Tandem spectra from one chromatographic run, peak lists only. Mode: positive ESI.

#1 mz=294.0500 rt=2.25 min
LARGE (over 40%):
186.0558
MEDIUM (10 to 40%):
174.0548 148.0424 187.0583 130.0280 232.0686 130.0537
SMALL (up to 10%):
130.0357 120.0829 149.0276 204.0304 83.0880 180.1386 287.0571 152.0567 206.0863 101.1140 102.0370

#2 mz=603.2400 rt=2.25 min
LARGE (over 40%):
175.1249 200.0772 362.1473 97.0358 493.2571 362.1285
MEDIUM (10 to 40%):
421.2056 183.0675 112.0490 342.1686 469.1495 355.1416 456.2226 200.0903 301.1073 354.1783 388.9538 508.1080

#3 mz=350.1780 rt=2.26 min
LARGE (over 40%):
159.0466 159.0385
MEDIUM (10 to 40%):
187.0508 105.0774 181.0910 210.7893 128.0806 139.0390 267.1389 239.1111 276.1235 188.0504 84.0862 129.1402 121.0991 262.1110 204.1045 256.1316

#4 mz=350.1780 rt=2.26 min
LARGE (over 40%):
159.0445
MEDIUM (10 to 40%):
112.1136 262.1054 276.1257 187.0442 333.1841 106.0569 267.1386 263.1225 206.0627
SMALL (up to 10%):
119.0420 172.1374 110.0709 113.0670 146.1691 139.1174 291.1438 95.0599

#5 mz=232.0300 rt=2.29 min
LARGE (over 40%):
186.0566 130.0291
MEDIUM (10 to 40%):
148.0383 130.0378 144.0471 133.0282 131.0358 160.0393
SMALL (up to 10%):
174.0596 102.0378 148.0483 187.0653 104.0264 136.0647 102.0316 144.0706 130.0638 162.0647

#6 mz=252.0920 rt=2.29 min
LARGE (over 40%):
149.0256 193.0495
MEDIUM (10 to 40%):
122.0952 123.0951 193.0581 120.0836 162.0791 121.0295 109.0459 176.1111 162.0710 116.0386
SMALL (up to 10%):
121.0554 136.0686 235.1552 192.0707 216.1392 111.0933

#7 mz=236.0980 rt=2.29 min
LARGE (over 40%):
120.0814
MEDIUM (10 to 40%):
146.0944 178.0828 176.1114 91.0552 117.0500 154.0522 175.0979 122.0957 138.9715 175.1145
SMALL (up to 10%):
110.0331 148.1079 121.1002 103.0507 159.1058 163.0470 176.0472

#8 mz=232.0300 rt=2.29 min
LARGE (over 40%):
186.0558 130.0304
MEDIUM (10 to 40%):
148.0404 160.0452
SMALL (up to 10%):
187.0598 147.0472 133.0305 160.0375 174.0619 131.0510 102.0347 174.0525 144.0456 131.0338 145.0420 148.0505 130.0674 159.0494

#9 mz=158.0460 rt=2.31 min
LARGE (over 40%):
70.0671
MEDIUM (10 to 40%):
70.0602 70.0744 130.0643 87.0124
SMALL (up to 10%):
115.0625 73.0272 78.0358 89.0435 95.0290 116.0703 119.0608 141.1075 124.9884 145.0522 59.9299 143.0719 116.0759

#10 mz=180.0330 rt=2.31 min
LARGE (over 40%):
121.0897 138.0927
MEDIUM (10 to 40%):
108.0807 162.1300 146.1020 120.0867 120.0795 134.0945 109.0963 147.1017 123.0676 146.1104
SMALL (up to 10%):
138.1016 105.0729 146.0958 70.0668 83.0662 122.0952

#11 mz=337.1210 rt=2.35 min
LARGE (over 40%):
163.0383
MEDIUM (10 to 40%):
163.0497
SMALL (up to 10%):
112.9960 70.0722 164.0408 72.0912 173.0574 244.1183 177.1206 200.0631 223.1479 259.1469 124.0386 136.9719 157.0703 148.0459 178.0479 192.0860

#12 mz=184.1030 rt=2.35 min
LARGE (over 40%):
84.9645
MEDIUM (10 to 40%):
84.9586 124.1126 98.9559 124.8941 138.0609 102.0333 67.0588 121.9960 79.0591 138.1200
SMALL (up to 10%):
81.0680 81.0723 99.9745 124.1055 155.0486 157.0764 126.0546

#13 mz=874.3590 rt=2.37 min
LARGE (over 40%):
874.3538
SMALL (up to 10%):
857.3407 262.1601 856.3729 428.2090 765.5452 208.1434 293.9989 329.1367 121.0634 658.5862 821.2016 526.0851 846.1634 799.1353 858.8353 226.1420 612.1651

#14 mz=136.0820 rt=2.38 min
LARGE (over 40%):
121.0886
MEDIUM (10 to 40%):
120.0791 120.0879
SMALL (up to 10%):
122.0910 79.0579 106.0628 107.0517 95.0646 103.0568 119.0334 77.0397 108.0857 92.0226 106.0708

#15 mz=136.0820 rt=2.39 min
LARGE (over 40%):
121.0871 121.0940
MEDIUM (10 to 40%):
120.0798 106.0682
SMALL (up to 10%):
91.0549 94.0731 122.0935 77.0419 94.0641 66.0437 53.0451 108.0793 120.0936 92.0271 115.0521 122.0830 67.0593 93.0599

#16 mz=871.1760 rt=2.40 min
LARGE (over 40%):
871.1682
MEDIUM (10 to 40%):
490.2048
SMALL (up to 10%):
648.1271 797.1659 853.1675 742.1348 538.1302 796.1180 796.1383 538.1469 622.0710 544.1299 796.1695 535.7177 742.1504 822.2823 639.0801 862.3949

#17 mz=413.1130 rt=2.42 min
LARGE (over 40%):
136.0633
MEDIUM (10 to 40%):
162.0502 267.0803 127.0886 227.1025 119.0344 130.0476 97.0736 156.0528 162.0407 164.0444 281.1007
SMALL (up to 10%):
156.0712 216.0607 163.0322 330.0279 195.0769 268.0573

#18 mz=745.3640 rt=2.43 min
LARGE (over 40%):
745.3725
MEDIUM (10 to 40%):
728.3023
SMALL (up to 10%):
351.1584 637.2101 351.1783 479.1914 341.0963 630.5405 701.0528 136.0767 369.1802 249.1746 344.1904 488.3113 607.2853 641.1442 656.2043 710.3322

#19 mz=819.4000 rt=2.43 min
LARGE (over 40%):
819.4075
SMALL (up to 10%):
776.2626 437.2266 776.2927 438.2507 679.2854 440.5027 659.1475 774.1434 159.1032 284.7892 342.0926 685.7343 760.6987 802.2302 776.8085 760.2322 804.9524

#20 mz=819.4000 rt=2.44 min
LARGE (over 40%):
819.4073
MEDIUM (10 to 40%):
437.2271 776.2837 437.2422 237.0821
SMALL (up to 10%):
184.0628 617.1671 644.2549 715.2641 321.1664 802.2902 566.1055 644.2377 529.2245 643.2208 491.1071 497.1654 520.6525

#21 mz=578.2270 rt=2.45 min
LARGE (over 40%):
225.0769
MEDIUM (10 to 40%):
284.1471
SMALL (up to 10%):
226.0854 284.1561 431.2584 175.1276 424.2034 138.0511 432.1348 474.1100 534.2685 190.1009 517.6188 416.1468 519.1900 538.1577 318.0907 424.2215

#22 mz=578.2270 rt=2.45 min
LARGE (over 40%):
225.0759
MEDIUM (10 to 40%):
284.1460 284.1594
SMALL (up to 10%):
226.0805 285.1646 318.1214 406.2580 191.0582

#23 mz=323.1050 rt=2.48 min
LARGE (over 40%):
149.0232
MEDIUM (10 to 40%):
149.0308 264.0843 166.0566 218.0822 150.0272 260.1069 121.0321
SMALL (up to 10%):
114.0666 150.0335 141.0649 288.0953 166.0472 306.1105 162.1050 127.0821 245.0932 95.0616

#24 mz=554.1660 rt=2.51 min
LARGE (over 40%):
554.1704 502.7551
MEDIUM (10 to 40%):
231.1858 537.1813 434.6773 510.1583 422.4390 197.0971 342.1725 234.1252 429.0662 401.0673 215.0965 338.1920 493.1226 342.1327 510.2531 380.1107

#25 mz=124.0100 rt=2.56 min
LARGE (over 40%):
80.0502 78.0337
MEDIUM (10 to 40%):
79.0415 78.0397 81.0559 96.0450
SMALL (up to 10%):
106.0659 52.0173 77.0398 106.0768 107.0731 79.0569 92.0550 97.0728 82.0651 51.0219 96.0815 107.0796

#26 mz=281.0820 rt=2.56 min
LARGE (over 40%):
120.0814
MEDIUM (10 to 40%):
200.0728 91.0570
SMALL (up to 10%):
130.0645 175.0952 264.1675 107.0576 136.0724 166.0873 84.0504 178.1218 200.0824 175.0831 103.0597 157.0724 107.0846 136.0603 192.1432

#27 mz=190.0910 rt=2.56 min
LARGE (over 40%):
144.0459 172.1116 146.0967
MEDIUM (10 to 40%):
148.1150 157.0865 147.1028 117.0629 174.1049 131.0736 116.0487 174.0943 116.0566 145.0456 129.0773
SMALL (up to 10%):
128.0516 161.0873 145.0974 77.0374

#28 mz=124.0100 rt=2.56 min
LARGE (over 40%):
78.0357 80.0511
MEDIUM (10 to 40%):
80.0564
SMALL (up to 10%):
79.0566 96.0450 106.0326 53.0406 106.0235 94.0632 67.0500 77.0389 107.0766 65.0407 77.0434 92.0439 95.0751 95.0582 106.0678

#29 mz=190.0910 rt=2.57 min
LARGE (over 40%):
144.0455 146.0972 172.1134
MEDIUM (10 to 40%):
91.0546 116.0490 157.0910 175.0965 173.1154 131.0677 147.1049
SMALL (up to 10%):
144.0785 156.0872 158.0996 132.0782 130.0632 117.0613 145.0475 128.0605

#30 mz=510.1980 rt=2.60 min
LARGE (over 40%):
492.2090 206.1171 114.1027 175.1149 405.1577 112.0887 248.1130 424.7762 337.1467 430.1993
MEDIUM (10 to 40%):
231.1500 246.9734 230.0900 146.0611 207.1322 415.1517 173.1408 405.1774

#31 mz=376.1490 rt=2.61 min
LARGE (over 40%):
84.0798 213.1309 116.0771 175.1174 239.1208 245.0376 180.1052 215.1036 217.0775 247.0283 206.1395 212.1001 236.1561 239.1073 168.0273 84.0437 188.0787 196.1306

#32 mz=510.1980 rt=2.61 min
LARGE (over 40%):
430.2082 206.1208 175.1210 112.0897 206.1376
MEDIUM (10 to 40%):
70.0663 368.1747 415.1106 145.0882 176.1219 492.1956 304.0998 157.1092 451.2282 433.1768 88.0419 173.1453 131.1303

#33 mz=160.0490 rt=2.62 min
LARGE (over 40%):
145.0896
MEDIUM (10 to 40%):
144.0804 145.1017 130.0643 133.0886 116.0455
SMALL (up to 10%):
81.0616 121.0935 79.0522 146.1031 143.0659 146.0911 94.0726 130.0492 131.0592 131.0851 97.9766 140.0491

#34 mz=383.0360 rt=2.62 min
LARGE (over 40%):
175.1222
MEDIUM (10 to 40%):
173.1332 158.0942 107.0845 156.0785 121.1053 115.0481 191.1387
SMALL (up to 10%):
323.1452 114.0974 135.1174 280.0922 130.1074 135.1242 174.1316 131.0867 181.0542 121.0982

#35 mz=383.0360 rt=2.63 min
LARGE (over 40%):
175.1195
MEDIUM (10 to 40%):
173.1331 116.0769 147.1182 147.0488 163.1489 251.1118 321.0962 109.0737 173.0824
SMALL (up to 10%):
237.1727 158.0893 240.1689 173.1394 152.8937 126.0333 225.0770 116.0710

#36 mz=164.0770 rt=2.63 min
LARGE (over 40%):
121.0888
MEDIUM (10 to 40%):
122.0918 144.9859 120.0839 123.1072 91.0537 96.9998 106.0679
SMALL (up to 10%):
70.9877 122.1021 112.9556 77.0366 132.0706 119.0556 149.0933 110.0658 108.0794 123.0839

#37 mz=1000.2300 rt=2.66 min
LARGE (over 40%):
1000.2189
MEDIUM (10 to 40%):
871.1712
SMALL (up to 10%):
871.2037 872.1960 157.8965 872.1592 215.0859 862.1508 802.1348 812.1285 418.0909 503.0664 533.2103 897.1882 334.0521 796.1253 912.1707 925.1893

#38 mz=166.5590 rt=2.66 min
LARGE (over 40%):
84.9599
MEDIUM (10 to 40%):
146.0650 84.9673 155.0675 143.0629 77.0425 133.0502
SMALL (up to 10%):
117.0537 159.0678 147.0658 141.0419 148.0447 157.0746 94.0693 80.0495 89.0439 122.0922 160.0661

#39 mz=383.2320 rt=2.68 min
LARGE (over 40%):
175.1170 175.1254 366.1921
MEDIUM (10 to 40%):
116.0765 204.1358 131.1329 130.1075 249.2128 123.1246 222.1493 179.0706 204.0604 112.0690 306.1714 366.0611 128.0710 331.1057 110.0745

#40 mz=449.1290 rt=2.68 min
LARGE (over 40%):
195.0657
MEDIUM (10 to 40%):
432.1773 151.0372 391.1351 189.1726
SMALL (up to 10%):
283.1172 254.1624 179.0697 291.1358 407.1720 173.0990 169.0659 265.1308 407.2591 274.0634 252.1140 249.0105 257.1317

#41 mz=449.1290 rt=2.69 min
LARGE (over 40%):
195.0654
MEDIUM (10 to 40%):
287.0567 391.1390 407.1876 318.1627 321.1651 135.0901 293.0838 260.1243 245.0402 72.0829 173.0500 173.0885 241.0497 301.0727 165.1030 151.0449 159.1168

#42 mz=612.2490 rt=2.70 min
LARGE (over 40%):
225.0772
MEDIUM (10 to 40%):
612.2493 553.1962 226.0798 312.1459
SMALL (up to 10%):
252.1083 450.2464 104.1113 342.0854 188.0727 176.1075 358.1006 309.0757 375.1688 469.1453 469.4348 181.0527 346.1018

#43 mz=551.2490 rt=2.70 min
LARGE (over 40%):
114.1043 193.9630 172.1346 116.0761 175.1219 221.0339 115.0865 533.2939 533.2533 533.2742 340.1617 179.0760 397.1714 273.1081 390.2459 472.0580 126.0590 231.1811

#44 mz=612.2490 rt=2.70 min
LARGE (over 40%):
225.0750 612.2557
MEDIUM (10 to 40%):
492.2493 533.2185 450.2558 451.2517 457.1451 553.1702 553.1872 195.0633 554.2043 395.0951
SMALL (up to 10%):
418.1343 450.2408 553.2078 459.2627 195.0703 232.0774

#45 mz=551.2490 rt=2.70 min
LARGE (over 40%):
273.0955 486.6603 172.1311 237.9706 328.2075 467.2111 175.1254 214.1189 182.0423 361.1115 416.2238 84.0475 503.2518 175.1166 214.0927 241.1228 274.0884
MEDIUM (10 to 40%):
165.0810

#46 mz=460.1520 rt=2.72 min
LARGE (over 40%):
86.0991 340.1071 231.0270 299.1924 202.7793 225.0694 152.0156 269.1405 163.0373 175.1171 216.1103 232.0921 362.1182 324.0712 395.1488 245.0457 294.1888 233.0994

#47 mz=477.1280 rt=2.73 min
LARGE (over 40%):
126.0579 108.0447
MEDIUM (10 to 40%):
146.0615 172.0420 175.1196 190.0541 86.1054 189.0876 134.0698
SMALL (up to 10%):
256.0782 215.0881 102.0572 127.0553 219.1531 324.1261 128.0504 354.1603 405.7137

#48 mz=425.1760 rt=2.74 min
LARGE (over 40%):
337.1877 336.1752 336.1871 249.0770
MEDIUM (10 to 40%):
114.1039 335.1729 205.0507 207.0654 408.1823 131.1276 338.2118 321.1531 318.1740 409.2153 260.0032 158.1217
SMALL (up to 10%):
407.2472 252.1136

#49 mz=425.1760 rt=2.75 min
LARGE (over 40%):
336.1801
MEDIUM (10 to 40%):
249.0787 337.1920 337.1756 295.0829 205.0503 335.1674 409.2198
SMALL (up to 10%):
263.0563 335.1811 114.0997 320.1621 156.0752 131.1285 319.1729 318.1734 104.1109 259.9966

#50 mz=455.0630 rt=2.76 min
LARGE (over 40%):
213.0128
MEDIUM (10 to 40%):
187.0362 231.0214 231.0114 328.1973 289.0658 285.1404 323.2057 231.1360 154.9653 187.0245 149.0844 142.9783 231.0321 235.0905 215.1140 254.1719 236.0482

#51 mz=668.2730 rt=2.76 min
LARGE (over 40%):
251.0933 609.2127
MEDIUM (10 to 40%):
609.2372 252.1090 252.0919 343.1779 410.2352 513.1763
SMALL (up to 10%):
130.0726 622.1332 639.1968 72.0845 475.1776 574.9290 148.0612 207.0583 406.0287 610.2146

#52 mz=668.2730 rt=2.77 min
LARGE (over 40%):
251.0974 609.2197 251.0852
MEDIUM (10 to 40%):
252.1001 610.2122 108.0436 332.1259 468.1800 187.1211 407.1020 156.0839 419.1443 213.1642
SMALL (up to 10%):
392.7482 573.2665 298.1126 547.2469 604.2310

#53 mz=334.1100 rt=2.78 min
LARGE (over 40%):
160.0388 213.0091
MEDIUM (10 to 40%):
84.0816 110.0746 237.0910 160.0505 164.0683 174.0530 114.9982 271.1060 185.0751 253.0881 298.1896 129.1068 86.9768 271.0479 288.8290 204.9872

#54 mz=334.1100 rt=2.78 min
LARGE (over 40%):
160.0430
MEDIUM (10 to 40%):
160.0355 84.0824 213.0053 154.9633 157.0768 154.0663 230.1724 202.1255 317.0882 130.0904
SMALL (up to 10%):
189.1864 152.0999 251.1522 141.0909 245.1071 271.1093 298.1178

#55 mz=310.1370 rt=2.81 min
LARGE (over 40%):
251.0913
MEDIUM (10 to 40%):
252.0970 251.1092 207.0773 175.0402 159.1337 207.0661 232.0982 124.1128 121.0696 123.0804 147.0436
SMALL (up to 10%):
120.0887 148.0806 187.0478 166.0878 120.0813 164.0490

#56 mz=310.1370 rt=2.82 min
LARGE (over 40%):
251.0901 251.1018 252.0993
MEDIUM (10 to 40%):
275.1725 152.1112 257.1258 207.0730 175.0349 249.1737 190.1328 70.0624 127.0742 147.0449 274.1238 110.0622 175.0509 149.0236 181.0447

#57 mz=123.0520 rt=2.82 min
LARGE (over 40%):
79.0541 77.0357 108.0619 107.0560 94.0665
MEDIUM (10 to 40%):
77.0421 85.0108 67.0521 93.0687 67.0558 107.0487 89.0384 92.0645 78.0422 95.0477 90.0490 80.0622 91.0558

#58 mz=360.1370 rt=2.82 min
LARGE (over 40%):
203.0835 301.1234
MEDIUM (10 to 40%):
255.1816 255.1140 300.1411 297.1367 343.1443 256.1176 300.1287 200.1301 256.1339 128.0720 130.0955 215.0819 174.0592 229.0955 298.1449
SMALL (up to 10%):
70.0655

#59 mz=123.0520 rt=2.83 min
LARGE (over 40%):
77.0434 107.0773 105.0667 80.0625
MEDIUM (10 to 40%):
121.0696 77.0360 80.0691 67.0592 107.0477 79.0514 67.0429 103.0538 79.0578 96.0452 108.0589 67.0521 78.0404 92.0469

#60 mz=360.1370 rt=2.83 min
LARGE (over 40%):
203.0812 255.1128 301.1211 300.1329 200.1334
MEDIUM (10 to 40%):
292.1501 302.1160 174.0533 204.0842 156.1065 297.1346 204.0942 184.0727 256.1484 244.1006 166.1270 130.1052 255.0767

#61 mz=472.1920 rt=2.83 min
LARGE (over 40%):
251.0923
MEDIUM (10 to 40%):
252.0951
SMALL (up to 10%):
472.1933 454.2452 263.1472 311.1710 386.0544 252.1071 325.0921 197.1285 183.1568 325.1148 70.0665 185.0893 209.1056 310.1614 260.0945 281.0399

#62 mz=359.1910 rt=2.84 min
LARGE (over 40%):
254.1807 254.1699
MEDIUM (10 to 40%):
255.1773 324.1900 301.1185 238.1801 300.1374 130.0969 203.0858 70.0702 211.1187 256.1852 175.1159 136.0891
SMALL (up to 10%):
144.0793 230.1540 325.2017 300.1674

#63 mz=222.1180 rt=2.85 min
LARGE (over 40%):
121.0889
MEDIUM (10 to 40%):
134.0978 148.1116 140.0357 149.1202
SMALL (up to 10%):
108.0867 222.1154 123.0938 148.0805 148.1245 134.1083 122.0976 108.0786 171.1194 107.0698 163.0812 131.0717 205.1318

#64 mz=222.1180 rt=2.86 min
LARGE (over 40%):
121.0894 134.0958
MEDIUM (10 to 40%):
148.1196 140.0328 148.1104
SMALL (up to 10%):
134.1053 122.0982 109.0793 149.1250 120.0839 146.0421 149.1160 149.0409 140.0422 69.0760 108.0787 97.0716 141.0408

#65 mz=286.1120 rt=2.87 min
LARGE (over 40%):
122.0959
MEDIUM (10 to 40%):
119.0558 95.0531 123.0423 123.0481 160.9961 119.0463 270.1896 160.9857 213.0369
SMALL (up to 10%):
204.9887 213.0504 84.0874 108.0886 70.0661 241.1740 182.1142 122.0646

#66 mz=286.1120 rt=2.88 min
LARGE (over 40%):
122.0977 160.9926 123.0439
MEDIUM (10 to 40%):
119.0502 122.1072 122.0916 141.0713 204.9852 111.0860 147.0412 127.0904 116.0677 157.0752 164.0287 95.0586 137.0312 121.0303 114.0900

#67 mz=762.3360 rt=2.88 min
LARGE (over 40%):
762.3322
MEDIUM (10 to 40%):
600.2987 508.1046 448.1841 448.2183 597.0991 655.0648 685.6235
SMALL (up to 10%):
655.2563 289.0870 231.0902 600.2359 658.3152 645.0278 691.0685 166.0481 274.0991 393.2729

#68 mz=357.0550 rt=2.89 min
LARGE (over 40%):
213.1988 242.1222 114.0921 196.1708 244.2047 340.2575
MEDIUM (10 to 40%):
322.2535 100.1111 340.2715 260.1370 242.1632 226.1928 230.2228 214.2182 212.2128 194.0533 209.1669 210.1482

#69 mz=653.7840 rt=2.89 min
LARGE (over 40%):
621.7979 622.3028
MEDIUM (10 to 40%):
430.2878 430.2720 466.2186 559.2849 578.7901 566.7454 613.2881 495.2426 622.3383 494.7533 567.2649 331.2117 371.1938 637.3375 495.2645 181.0882

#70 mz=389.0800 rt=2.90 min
LARGE (over 40%):
204.9813 160.9899
MEDIUM (10 to 40%):
215.0478 285.0644 160.9984 310.1655 149.0974 204.9930 130.0420 273.0991 175.0801 159.0982 316.0965 354.1948 130.0555 318.1913 289.0638 161.1059

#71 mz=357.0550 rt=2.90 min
LARGE (over 40%):
213.1983 340.2577 242.1142 100.1150 114.0911 196.1683
MEDIUM (10 to 40%):
100.1086 322.2495 244.1981 209.1590 230.2221 242.1266 210.1478 212.1008 209.1792 212.2140 128.0713 238.2021

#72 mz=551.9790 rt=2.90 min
LARGE (over 40%):
193.9668
MEDIUM (10 to 40%):
237.9547
SMALL (up to 10%):
269.9993 238.9610 194.9720 439.2829 385.9869 165.9718

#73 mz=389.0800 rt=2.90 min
LARGE (over 40%):
204.9818 160.9987
MEDIUM (10 to 40%):
285.0676 106.0739 160.9913 354.2115 215.0551 272.1425 133.0649 175.1233 116.0690 158.0807 161.9982 171.0981 206.0292 159.0161 147.0863 158.0586

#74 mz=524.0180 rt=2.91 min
LARGE (over 40%):
193.9664
MEDIUM (10 to 40%):
492.2363 208.9991 252.0254 478.1969 237.9473 300.0062 175.1235 391.1050 417.1328
SMALL (up to 10%):
194.9710 289.0688 445.1892 209.9945 478.1419 180.0949 195.0641 409.1166

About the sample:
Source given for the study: cover crops
Preparation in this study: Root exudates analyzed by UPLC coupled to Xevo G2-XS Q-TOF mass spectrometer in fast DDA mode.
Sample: material: root exudate
Dataset: CoverCrop RootExudates LCMS/MS DDA
Accession: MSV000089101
